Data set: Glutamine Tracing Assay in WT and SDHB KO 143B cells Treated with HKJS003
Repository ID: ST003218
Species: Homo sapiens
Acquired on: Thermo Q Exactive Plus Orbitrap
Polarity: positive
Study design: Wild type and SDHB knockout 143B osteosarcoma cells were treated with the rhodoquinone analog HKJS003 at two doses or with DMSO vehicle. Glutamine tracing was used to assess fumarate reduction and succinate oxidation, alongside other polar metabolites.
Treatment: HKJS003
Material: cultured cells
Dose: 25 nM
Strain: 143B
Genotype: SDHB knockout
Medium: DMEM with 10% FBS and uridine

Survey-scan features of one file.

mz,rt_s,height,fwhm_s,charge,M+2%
144.081,287,1.3e6,6,-,-
218.139,289,3.6e6,17,-,-
118.065,290,2.3e6,6,-,-
166.078,290,4.9e5,14,-,-
86.061,292,5.7e5,13,-,-
121.078,292,4.7e5,6,-,-
120.081,293,9.0e7,13,1,-
103.055,293,5.4e6,9,1,-
144.081,293,3.0e6,10,1,8
149.060,293,1.3e6,13,1,-
166.086,294,1.3e8,13,1,-
74.097,294,5.8e6,13,-,-
190.086,294,1.2e6,11,1,-
131.049,294,9.6e5,11,1,-
107.050,294,8.3e5,13,1,-
167.084,294,8.1e5,11,1,-
207.113,294,7.8e5,11,1,-
91.055,294,5.3e5,14,-,-
188.068,294,4.7e5,13,-,-
121.084,296,7.6e6,14,1,-
74.097,296,5.3e6,4,-,-
234.077,296,2.7e6,20,1,5
250.051,296,7.9e5,22,1,-
88.076,297,3.4e6,30,-,-
210.050,297,1.2e6,19,-,-
83.061,297,5.3e5,37,-,-
141.066,302,5.5e5,17,-,-
113.108,303,5.4e5,29,-,-
74.097,305,5.6e6,6,-,-
139.098,306,1.3e6,14,1,-
104.107,306,1.0e6,20,-,-
88.076,310,3.4e6,35,-,-
154.990,310,1.3e6,7,-,-
86.097,312,1.8e6,6,-,-
113.048,313,7.2e5,10,1,-
112.051,315,1.5e6,16,1,5
87.094,318,1.4e6,6,-,-
113.108,319,6.7e5,16,-,-
104.071,320,8.2e5,56,-,-
209.092,322,1.1e6,13,1,-
228.098,322,6.1e5,17,1,-
176.066,322,6.0e5,30,-,-
171.113,323,2.3e6,26,-,-
124.087,323,5.4e5,7,-,-
132.102,325,8.4e7,16,1,-
86.097,325,2.8e7,20,1,-
133.105,325,5.5e6,16,-,-
173.129,325,7.8e5,13,-,-
113.108,325,7.7e5,6,-,-
221.092,325,5.3e5,14,1,-
124.087,328,6.2e5,12,-,-
74.097,332,6.6e6,24,-,-
168.090,333,3.6e6,16,1,-
89.055,333,9.5e5,19,-,-
190.075,333,6.6e5,17,-,-
226.109,335,8.6e6,19,1,1
248.090,335,4.8e6,17,1,1
136.064,335,1.9e6,12,1,-
113.108,335,9.4e5,10,-,-
264.064,335,7.4e5,16,-,-
141.066,336,6.7e5,6,-,-
83.061,336,5.2e5,26,-,-
74.097,338,7.3e6,6,-,-
101.108,338,5.9e5,36,-,-
204.123,339,3.5e7,16,1,2
87.094,339,7.6e6,7,1,-
87.100,341,2.5e6,16,1,-
141.066,341,9.9e5,13,1,-
137.046,341,5.0e5,17,-,-
86.097,343,4.3e7,13,1,1
133.099,343,1.6e7,16,1,-
87.094,343,8.7e6,11,1,-
123.056,343,6.4e5,24,-,-
132.097,343,5.3e5,13,-,-
130.087,343,4.7e5,16,-,-
104.053,345,3.0e6,6,-,-
132.106,345,6.1e5,17,-,-
118.090,346,5.0e5,11,1,80
72.081,348,4.6e5,32,-,-
118.087,349,8.3e7,14,1,-
150.058,349,4.0e7,13,1,5
133.032,349,1.4e7,13,1,4
104.053,349,3.8e6,6,1,6
88.076,349,3.6e6,26,-,-
151.062,349,2.1e6,13,1,4
104.071,349,9.0e5,22,-,-
102.055,349,7.5e5,13,-,-
205.097,351,1.2e7,14,1,1
74.097,351,8.3e6,9,-,-
151.055,351,7.4e5,14,1,12
194.022,351,6.7e5,16,-,-
250.051,351,6.5e5,37,1,-
146.060,351,6.1e5,13,-,-
188.071,352,1.4e7,14,1,1
227.079,352,5.4e5,13,-,-
74.097,355,8.6e6,9,-,-
196.098,355,2.2e6,14,1,6
218.080,355,1.1e6,14,-,-
249.061,355,5.6e5,17,-,-
72.081,361,5.9e5,13,-,-
83.061,361,5.0e5,16,-,-
139.050,362,3.0e6,15,1,-
104.107,364,5.4e5,12,-,-
119.090,364,5.1e5,12,-,-
112.051,369,1.0e6,15,1,3
266.075,369,4.7e5,16,1,-
74.097,371,1.1e7,10,1,-
282.120,371,7.0e5,15,1,-
88.076,372,3.3e6,19,-,-
204.123,372,8.9e5,6,-,-
154.990,372,7.8e5,6,-,-
220.118,372,5.6e5,7,-,-
104.071,374,6.5e5,17,-,-
128.954,377,8.7e5,25,-,-
123.041,377,4.6e5,49,-,-
72.082,380,2.1e6,7,-,-
119.090,384,1.6e6,9,-,-
104.071,385,1.4e6,16,1,-
203.139,385,9.4e5,13,1,7
73.079,385,8.6e5,4,-,-
104.107,385,6.9e5,6,-,-
83.061,385,5.0e5,13,-,-
74.097,388,1.2e7,16,-,-
119.084,390,4.5e6,7,-,-
244.079,390,7.3e5,17,-,-
129.103,390,4.8e5,17,1,-
118.087,391,6.0e7,13,1,-
72.081,391,2.1e7,4,1,-
119.090,391,3.3e6,7,1,-
130.087,391,1.0e6,13,1,-
162.050,391,9.6e5,14,-,-
113.108,393,2.3e6,49,-,-
73.079,393,1.7e6,10,-,-
116.071,393,1.3e6,4,-,-
72.081,394,2.0e7,12,1,-
119.090,394,2.7e6,7,1,-
114.067,394,5.7e5,62,-,-
104.107,395,6.8e5,6,-,-
83.061,395,4.8e5,12,1,-
117.074,398,1.4e6,4,-,-
120.078,398,1.1e6,6,-,-
136.076,398,6.2e5,6,-,-
306.081,398,5.8e5,16,1,-
75.076,400,9.7e5,6,-,-
73.079,400,6.6e5,9,-,-
74.079,401,2.2e6,6,-,-
118.071,403,1.1e6,7,1,-
146.165,403,9.2e5,92,-,-
83.061,403,4.7e5,9,-,-
116.071,407,1.2e8,14,1,2
121.088,407,5.1e7,14,1,-
122.085,407,4.3e7,13,-,-
70.066,407,5.3e6,14,1,14
113.108,407,1.8e6,9,-,-
119.075,407,1.6e6,14,-,-
147.044,407,1.2e6,7,-,-
71.063,407,8.8e5,13,-,-
157.097,407,6.3e5,14,1,-
117.068,408,1.2e7,13,-,-
119.081,408,9.1e6,14,-,-
120.078,408,7.4e6,14,1,4
74.079,408,4.0e6,10,-,-
75.076,408,3.8e6,13,-,-
120.084,408,2.5e6,14,-,-
91.055,408,9.1e5,9,1,-
73.070,408,7.2e5,13,-,-
116.075,410,7.7e5,13,1,58
136.076,411,7.9e6,16,1,-
117.074,411,5.7e6,6,1,1
123.044,411,3.1e6,16,1,-
226.045,411,2.0e6,19,1,-
95.050,411,5.2e5,14,-,-
118.066,411,4.7e5,16,1,-
182.081,413,3.1e7,16,1,-
74.097,413,1.4e7,19,-,-
165.055,413,7.2e6,16,1,1
170.093,413,5.7e6,17,1,1
234.077,413,2.6e6,39,1,4
147.044,413,1.6e6,9,1,-
119.050,413,1.6e6,16,1,5
250.051,413,1.3e6,23,1,8
189.124,413,5.6e5,13,-,-
158.093,413,5.4e5,13,-,-
88.076,414,3.6e6,30,-,-
128.071,414,7.8e5,6,-,-
241.155,414,4.6e5,13,1,-
74.097,420,1.3e7,6,-,-
128.071,423,1.7e6,10,1,-
146.165,424,9.7e5,35,-,-
74.097,426,1.3e7,6,1,-
88.076,426,3.4e6,10,-,-
123.041,426,6.2e5,52,1,15
139.123,427,1.5e6,72,-,-
128.954,427,8.3e5,13,-,-
111.092,427,7.1e5,13,-,-
104.107,427,5.2e5,7,-,-
74.097,429,1.3e7,14,1,-
162.113,432,3.2e7,13,1,1
173.092,433,7.0e5,14,1,-
90.092,434,6.1e5,463,-,-
74.097,436,1.4e7,17,-,-
146.118,436,7.5e6,13,1,-
88.076,436,3.6e6,36,-,-
160.133,436,1.0e6,13,1,5
175.108,437,1.7e6,12,1,-
188.035,437,1.1e6,12,1,5
144.102,437,6.7e5,13,1,9
166.053,439,4.9e6,13,1,4
149.027,439,5.5e5,12,-,-
104.071,443,7.9e5,42,1,-
269.040,445,8.0e5,10,1,-
75.100,445,7.2e5,23,-,-
247.058,446,2.6e6,12,1,-
168.077,446,6.2e5,10,1,-
713.067,456,1.1e6,12,1,83
711.070,456,9.3e5,12,1,-
338.050,456,6.0e5,12,-,-
717.061,456,5.2e5,10,1,41
709.073,456,5.0e5,12,1,-
446.054,456,5.0e5,13,-,-
340.047,456,4.7e5,13,-,-
111.092,459,7.8e5,32,-,-
212.095,460,1.4e7,36,-,-
282.118,460,7.3e5,9,1,-
214.091,460,6.2e5,35,1,-
132.102,462,9.9e5,7,-,-
205.068,463,6.6e5,9,-,-
114.092,463,4.9e5,78,-,-
75.101,465,5.9e5,11,-,-
74.061,466,5.0e6,7,-,-
289.157,466,9.2e5,16,-,-
139.123,468,1.8e6,46,-,-
164.030,468,1.6e6,14,1,-
72.081,468,1.1e6,45,-,-
260.172,468,8.0e5,13,1,-
263.074,468,7.2e5,11,1,-
111.092,468,6.9e5,6,-,-
406.132,468,6.1e5,13,1,-
88.076,469,3.5e6,13,-,-
194.103,469,5.6e5,14,-,-
120.066,471,5.0e7,11,1,1
74.061,471,9.1e6,10,1,-
234.077,471,4.6e6,13,1,5
113.108,471,2.0e6,42,-,-
213.099,471,1.5e6,37,-,-
203.053,471,1.0e6,11,1,-
250.051,471,9.3e5,14,1,9
391.102,471,4.8e5,9,1,-
74.097,472,1.4e7,6,-,-
251.124,472,1.2e6,10,1,-
335.095,472,1.0e6,9,1,-
102.055,473,8.9e6,11,1,-
156.077,475,1.7e7,11,1,-
110.072,475,3.7e6,11,1,-
88.076,476,3.4e6,11,-,-
178.059,476,5.4e5,7,-,-
280.092,478,3.7e7,13,1,1
74.097,478,1.7e7,16,-,-
296.066,478,5.6e6,16,1,7
221.019,478,8.2e5,10,-,-
491.181,478,7.4e5,9,1,-
90.092,478,5.7e5,23,-,-
132.071,479,7.7e5,13,-,-
537.195,481,1.8e7,11,1,3
132.066,481,4.5e6,16,1,-
336.087,481,1.4e6,16,-,-
537.697,481,5.4e5,7,-,-
91.052,482,2.0e6,7,-,-
553.169,482,1.4e6,10,1,-
86.061,482,5.1e5,19,-,-
526.198,483,3.4e6,11,2,-
794.298,483,2.7e6,10,1,10
654.750,483,1.4e6,7,2,-
665.746,483,8.6e5,7,-,-
397.646,483,6.6e5,11,2,-
258.084,483,5.6e5,17,-,-
132.077,485,1.9e8,13,1,-
90.056,485,8.0e6,11,-,-
262.103,485,2.2e6,10,2,-
133.074,485,2.2e6,14,-,-
259.108,485,1.8e6,14,-,-
283.110,485,9.5e5,14,-,-
86.097,485,8.1e5,27,-,-
261.604,485,5.7e5,10,-,-
258.110,486,5.6e8,14,1,1
515.213,486,3.6e7,11,1,4
104.107,486,1.1e7,14,1,-
284.107,486,3.7e6,11,1,-
362.084,486,3.5e6,13,1,-
184.073,486,2.5e6,14,-,-
389.180,486,2.1e6,11,1,-
114.067,486,1.3e6,18,-,-
125.000,486,9.4e5,16,-,-
772.316,486,9.2e5,9,1,-
361.088,486,8.4e5,13,-,-
523.199,486,7.5e5,10,-,-
230.186,486,5.9e5,13,-,-
147.076,488,3.3e6,4,-,-
135.060,488,2.9e6,4,-,-
446.160,488,9.2e5,16,1,-
662.210,488,4.6e5,7,-,-
89.055,489,3.1e7,6,-,-
126.022,491,7.3e6,7,-,-
129.066,491,2.1e6,13,1,-
136.076,491,1.3e6,11,-,-
83.061,491,7.8e5,28,-,-
405.209,491,6.0e5,13,-,-
348.070,491,4.6e5,11,-,-
88.052,492,3.3e6,6,-,-
316.140,492,1.1e6,13,-,-
136.058,493,3.1e6,10,-,-
136.060,493,2.9e6,13,-,-
101.071,493,4.8e5,14,-,-
229.118,493,4.6e5,10,-,-
89.055,495,1.3e8,11,-,-
147.077,495,1.8e7,16,1,-
84.045,495,3.2e6,16,-,-
152.081,495,1.6e6,16,-,-
154.079,495,1.6e6,14,-,-
136.056,495,1.3e6,14,-,-
307.167,495,6.8e5,17,-,-
170.058,496,4.8e6,14,1,-
136.069,496,4.3e6,14,-,-
132.102,496,1.1e6,45,-,-
155.094,496,1.0e6,13,-,-
167.049,496,6.2e5,14,-,-
152.093,496,5.6e5,14,-,-
154.087,498,5.7e8,16,1,1
177.090,498,3.2e7,16,1,1
130.050,498,1.7e7,16,1,-
107.079,498,1.1e7,11,-,-
153.090,498,8.2e6,14,-,-
135.067,498,3.6e6,18,-,-
107.066,498,2.4e6,11,-,-
110.027,498,1.3e6,13,-,-
171.077,498,1.1e6,16,-,-
112.071,498,5.3e5,11,-,-
136.064,499,5.1e8,16,1,1
153.084,499,2.4e7,16,-,-
135.061,499,2.2e7,14,-,-
664.117,499,7.8e6,13,1,8
88.052,499,4.5e6,10,-,-
134.057,499,1.9e6,14,-,-
176.087,499,1.7e6,14,-,-
89.052,499,9.7e5,10,-,-
89.042,499,5.9e5,16,-,-
180.103,499,5.9e5,13,-,-
106.076,499,4.6e5,16,-,-
87.049,499,4.6e5,10,-,-
154.081,500,4.1e6,16,-,-
123.056,500,1.9e6,14,1,-
154.026,500,6.8e5,11,-,-
88.058,500,6.8e5,21,-,-
118.053,500,5.4e5,11,-,-
82.052,500,4.7e5,16,-,-
146.093,502,2.4e6,13,-,-
83.060,502,1.1e6,14,-,-
136.054,502,1.0e6,16,-,-
136.077,502,9.2e5,17,-,-
154.069,502,9.2e5,14,-,-
154.077,502,9.1e5,14,-,-
154.102,502,8.1e5,11,-,-
154.108,502,6.8e5,14,-,-
154.062,502,5.3e5,8,-,-
136.043,502,5.1e5,8,-,-
74.097,503,1.6e7,6,-,-
136.086,503,5.1e5,10,-,-
154.115,503,4.8e5,6,-,-
176.069,506,6.4e6,13,-,-
139.123,506,1.8e6,64,-,-
158.059,506,8.2e5,11,-,-
190.071,506,7.0e5,11,-,-
234.077,506,5.7e5,10,-,-
192.043,506,4.9e5,11,-,-
195.088,507,1.1e6,13,-,-
90.092,507,9.2e5,20,-,-
198.051,507,5.0e5,9,-,-
146.165,509,1.3e6,68,-,-
196.085,509,6.6e5,11,-,-
90.056,510,4.1e6,9,-,-
88.076,510,3.6e6,30,-,-
90.055,513,4.8e6,7,-,-
88.058,513,1.7e6,4,-,-
110.072,515,4.2e6,28,1,-
330.073,515,3.6e6,17,1,-
361.183,515,1.4e6,11,1,7
72.081,515,1.3e6,62,-,-
132.102,515,9.9e5,69,-,-
210.197,515,7.0e5,387,-,-
74.097,516,1.9e7,14,-,-
130.159,516,6.3e6,48,-,-
106.069,516,1.4e6,4,-,-
151.064,516,6.1e5,4,-,-
308.091,517,3.6e7,11,1,4
313.108,517,3.1e7,13,-,-
156.077,517,1.8e7,34,1,-
309.088,517,7.6e6,13,-,-
311.102,517,4.4e6,13,1,-
335.090,517,3.3e6,17,-,-
312.098,517,2.8e6,13,-,-
